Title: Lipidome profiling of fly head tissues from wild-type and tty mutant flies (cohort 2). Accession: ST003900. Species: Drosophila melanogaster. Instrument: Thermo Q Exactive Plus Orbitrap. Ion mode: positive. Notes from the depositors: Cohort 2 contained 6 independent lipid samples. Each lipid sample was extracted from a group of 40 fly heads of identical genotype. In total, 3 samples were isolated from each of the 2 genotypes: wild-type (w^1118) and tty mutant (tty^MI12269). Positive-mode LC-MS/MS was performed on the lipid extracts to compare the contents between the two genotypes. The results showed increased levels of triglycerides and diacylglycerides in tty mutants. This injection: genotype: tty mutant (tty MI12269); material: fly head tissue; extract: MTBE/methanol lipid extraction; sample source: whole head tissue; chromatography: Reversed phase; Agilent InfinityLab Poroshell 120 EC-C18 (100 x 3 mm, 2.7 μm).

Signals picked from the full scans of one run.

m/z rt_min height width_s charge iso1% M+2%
864.800 16.81 2.1e7 13 1 59 -
891.818 16.85 4.7e6 12 - - -
890.815 16.88 7.5e6 13 - - -
368.339 16.93 4.5e6 11 1 16 -
671.573 16.93 1.6e6 11 1 50 12
649.591 16.95 1.6e6 11 - - -
367.335 16.96 1.6e7 11 - - -
666.617 16.96 3.5e6 10 1 47 13
881.825 16.96 1.5e6 11 - - -
449.330 16.96 1.4e6 177 - - -
878.815 16.99 3.8e7 11 1 61 19
679.621 16.99 6.4e6 12 1 25 -
883.771 16.99 3.5e6 12 1 67 18
949.897 16.99 2.3e6 11 1 33 8
381.342 16.99 1.6e6 11 - - -
661.591 17.00 2.0e6 12 1 52 11
379.335 17.01 3.8e7 11 1 31 -
678.617 17.01 1.3e7 11 - - -
962.910 17.01 2.2e6 11 1 59 -
904.831 17.04 9.3e6 11 1 62 23
683.573 17.04 2.8e6 13 1 50 -
892.831 17.12 4.6e6 13 1 67 21
381.351 17.14 1.6e7 13 1 30 -
663.607 17.14 2.4e6 11 1 53 14
685.588 17.19 2.8e6 10 1 51 12
680.632 17.28 8.5e6 18 1 52 12
448.326 17.28 5.2e6 181 - - -
369.351 17.33 8.5e7 11 1 29 4
675.677 17.33 3.2e7 11 1 50 12
694.648 17.33 1.9e6 12 - - -
674.671 17.33 1.9e6 11 - - -
906.847 17.39 5.6e6 11 1 63 22
395.367 17.39 3.6e6 11 1 28 -
932.863 17.41 2.4e6 12 1 72 -
682.649 17.54 1.6e6 10 1 57 14
383.367 17.55 4.8e6 11 1 30 -
696.665 17.68 2.8e6 10 1 51 13
397.383 17.70 7.1e6 11 1 31 5
701.620 17.72 1.8e6 12 - - -
345.124 19.30 1.7e6 267 - - -
383.204 22.14 1.6e6 317 1 21 2
329.007 22.27 2.4e6 13 1 10 15
426.987 22.28 2.1e6 10 1 11 3
486.996 22.33 1.4e6 14 1 20 4
404.993 22.39 2.6e6 31 1 15 4
480.979 22.52 2.3e6 30 - - -
301.044 22.55 4.7e6 32 1 5 -
319.055 22.55 1.7e6 31 - - -
322.989 22.56 4.2e6 39 1 10 15
572.942 22.56 1.9e6 30 1 16 3
398.976 22.56 1.8e6 26 1 14 17
654.945 22.56 1.5e6 35 1 19 -
361.101 22.57 1.9e6 29 - - -
335.032 22.57 1.8e6 33 1 11 2
475.011 22.57 1.6e6 27 1 15 -
377.079 22.57 1.4e6 30 1 14 -
496.956 22.58 4.6e6 41 1 13 -
317.022 22.60 8.1e6 33 - - -
414.953 22.60 4.9e6 31 1 11 3
316.985 22.61 2.2e6 48 - - -
